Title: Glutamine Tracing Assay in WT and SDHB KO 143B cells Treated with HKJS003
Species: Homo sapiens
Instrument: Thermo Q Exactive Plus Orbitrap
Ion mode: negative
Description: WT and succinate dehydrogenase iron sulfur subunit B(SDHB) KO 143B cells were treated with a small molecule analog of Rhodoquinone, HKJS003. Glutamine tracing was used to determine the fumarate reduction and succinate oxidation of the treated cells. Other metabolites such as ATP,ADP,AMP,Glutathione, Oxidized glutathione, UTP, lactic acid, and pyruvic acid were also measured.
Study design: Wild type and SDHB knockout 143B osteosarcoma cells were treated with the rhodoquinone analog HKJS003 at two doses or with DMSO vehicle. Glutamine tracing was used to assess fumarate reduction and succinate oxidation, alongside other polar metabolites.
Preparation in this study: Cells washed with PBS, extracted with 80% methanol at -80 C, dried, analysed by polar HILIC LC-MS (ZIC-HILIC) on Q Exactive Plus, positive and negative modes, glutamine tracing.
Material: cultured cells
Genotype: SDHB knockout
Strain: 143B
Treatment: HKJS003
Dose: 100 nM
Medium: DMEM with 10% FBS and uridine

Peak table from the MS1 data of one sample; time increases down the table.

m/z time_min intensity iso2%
144.110 6.01 5.6e4 -
331.029 6.01 5.1e4 -
315.081 6.01 5.6e4 -
147.048 6.03 3.6e5 -
168.027 6.03 1.3e5 -
203.067 6.03 1.3e5 -
126.030 6.03 6.7e4 -
137.966 6.03 5.9e4 -
172.070 6.03 5.3e4 -
167.034 6.06 2.5e5 -
278.125 6.06 8.9e4 -
141.066 6.06 6.3e4 -
182.056 6.06 6.0e4 -
208.020 6.06 5.4e4 -
317.088 6.06 5.2e4 -
199.097 6.06 5.1e4 -
269.119 6.11 9.1e4 -
235.073 6.11 6.5e4 -
182.047 6.11 6.0e4 -
132.039 6.11 5.6e4 -
130.093 6.11 5.4e4 -
243.075 6.13 7.7e4 -
206.163 6.13 5.5e4 -
90.932 6.13 5.2e4 -
242.078 6.15 2.6e5 -
155.045 6.15 6.4e4 -
89.020 6.18 6.9e4 -
158.081 6.18 5.8e4 -
142.050 6.18 5.1e4 -
96.984 6.18 5.0e4 -
117.020 6.23 2.3e5 -
94.003 6.23 1.9e5 -
127.050 6.23 1.1e5 -
148.062 6.23 9.8e4 -
162.030 6.23 9.3e4 -
135.019 6.23 9.3e4 -
203.057 6.23 8.8e4 -
84.019 6.23 8.7e4 -
115.029 6.23 8.6e4 -
201.089 6.23 8.4e4 -
132.039 6.23 8.3e4 -
177.041 6.23 8.3e4 -
281.116 6.23 8.1e4 -
143.035 6.23 7.7e4 -
182.047 6.23 7.5e4 -
172.051 6.23 7.3e4 -
170.046 6.23 7.2e4 -
137.046 6.23 7.2e4 -
197.082 6.23 6.9e4 -
118.004 6.23 6.9e4 -
215.093 6.23 6.8e4 -
217.073 6.23 6.7e4 -
219.088 6.23 6.5e4 -
89.026 6.23 6.4e4 -
97.003 6.23 6.1e4 -
84.027 6.23 6.1e4 -
135.038 6.23 6.0e4 -
94.992 6.23 5.6e4 -
282.111 6.23 5.5e4 -
178.933 6.23 5.5e4 -
212.057 6.23 5.5e4 -
172.142 6.23 5.4e4 -
180.077 6.23 5.0e4 -
116.071 6.25 4.4e5 -
96.976 6.25 1.7e5 -
122.966 6.25 1.2e5 -
115.050 6.25 8.2e4 -
158.054 6.25 6.5e4 -
108.032 6.25 5.2e4 -
76.003 6.28 2.2e5 -
228.932 6.28 1.4e5 -
206.046 6.28 7.9e4 -
244.906 6.28 6.2e4 -
115.075 6.30 4.4e5 -
86.023 6.30 2.8e5 -
180.033 6.30 2.5e5 -
162.959 6.30 2.4e5 -
100.984 6.30 2.1e5 -
153.030 6.30 1.2e5 -
76.987 6.30 9.2e4 -
204.913 6.30 7.0e4 -
180.957 6.30 6.6e4 -
94.040 6.30 6.3e4 -
79.029 6.30 6.3e4 -
100.998 6.30 6.2e4 -
123.030 6.30 5.5e4 -
213.149 6.30 5.3e4 -
244.066 6.30 7.8e4 -
145.086 6.32 5.3e4 -
146.081 6.35 2.1e5 -
178.902 6.35 5.1e4 -
215.093 6.37 5.1e4 -
198.954 6.40 6.0e4 -
173.007 6.40 5.7e4 -
233.078 6.42 5.7e4 -
106.048 6.42 5.1e4 -
150.017 6.44 6.5e4 -
144.043 6.44 5.9e4 -
133.065 6.44 5.0e4 -
194.939 6.47 1.1e5 -
214.021 6.47 8.3e4 -
283.079 6.47 6.8e4 -
116.066 6.49 2.0e5 -
297.071 6.49 7.7e4 -
174.061 6.49 6.5e4 -
206.163 6.49 6.1e4 -
150.001 6.49 6.0e4 -
135.011 6.49 5.9e4 -
154.086 6.52 2.1e5 -
152.995 6.52 1.4e5 -
262.029 6.52 1.1e5 -
77.968 6.52 7.7e4 -
134.972 6.52 7.2e4 -
255.133 6.52 2.4e5 -
155.035 6.54 1.2e5 -
201.049 6.54 1.1e5 -
156.063 6.54 1.1e5 -
128.071 6.54 9.2e4 -
215.093 6.54 6.2e4 -
158.054 6.54 6.0e4 -
217.073 6.54 5.8e4 -
95.979 6.56 2.6e5 -
167.057 6.56 9.8e4 -
197.083 6.56 7.4e4 -
139.975 6.56 7.2e4 -
149.035 6.56 6.8e4 -
147.055 6.56 6.8e4 -
188.939 6.56 6.3e4 -
119.043 6.56 5.7e4 -
131.043 6.56 5.2e4 -
290.037 6.59 1.1e5 -
232.065 6.59 8.0e4 -
116.078 6.59 6.8e4 -
72.008 6.59 6.6e4 -
116.111 6.59 6.5e4 -
141.030 6.59 5.2e4 -
154.946 6.61 3.7e5 -
282.085 6.61 1.7e5 -
173.957 6.61 1.4e5 -
122.024 6.61 8.4e4 -
153.091 6.61 5.4e4 -
174.954 6.64 9.2e4 -
159.102 6.64 5.2e4 -
308.013 6.66 1.3e5 -
187.097 6.66 9.5e4 -
129.091 6.71 4.6e5 -
144.056 6.71 3.7e5 -
242.041 6.71 2.9e5 -
210.078 6.71 2.8e5 -
200.094 6.71 2.0e5 -
108.038 6.71 1.9e5 -
185.082 6.71 1.8e5 -
117.020 6.71 1.8e5 -
188.057 6.71 1.5e5 -
191.057 6.71 1.5e5 -
203.093 6.71 1.4e5 -
213.078 6.71 1.2e5 -
199.073 6.71 1.2e5 -
200.057 6.71 1.2e5 -
199.062 6.71 1.0e5 -
182.046 6.71 9.8e4 -
100.003 6.71 9.6e4 -
172.051 6.71 8.9e4 -
176.046 6.71 8.7e4 -
170.046 6.71 8.7e4 -
215.093 6.71 8.6e4 -
185.046 6.71 7.9e4 -
177.041 6.71 7.2e4 -
199.133 6.71 7.2e4 -
149.054 6.71 7.1e4 -
267.100 6.71 6.9e4 -
190.062 6.71 6.6e4 -
258.015 6.71 6.4e4 -
94.040 6.71 6.1e4 -
164.065 6.71 5.5e4 -
96.044 6.71 5.3e4 -
218.068 6.71 5.1e4 -
135.030 6.73 1.6e5 -
165.077 6.73 1.4e5 -
218.022 6.73 1.2e5 -
140.046 6.73 9.5e4 -
427.086 6.73 9.0e4 -
104.024 6.73 7.5e4 -
203.057 6.73 7.1e4 -
108.032 6.73 5.8e4 -
145.086 6.73 5.6e4 -
187.073 6.73 5.5e4 -
106.044 6.73 5.3e4 -
87.039 6.73 5.0e4 -
97.028 6.73 5.0e4 -
279.099 6.74 5.7e4 -
110.975 6.76 9.0e4 -
118.069 6.76 5.6e4 -
162.040 6.76 5.6e4 -
410.162 6.76 5.2e4 -
206.067 6.78 3.6e5 -
172.142 6.78 6.5e4 -
115.052 6.80 1.7e5 -
594.211 6.80 1.2e5 -
182.073 6.80 7.7e4 -
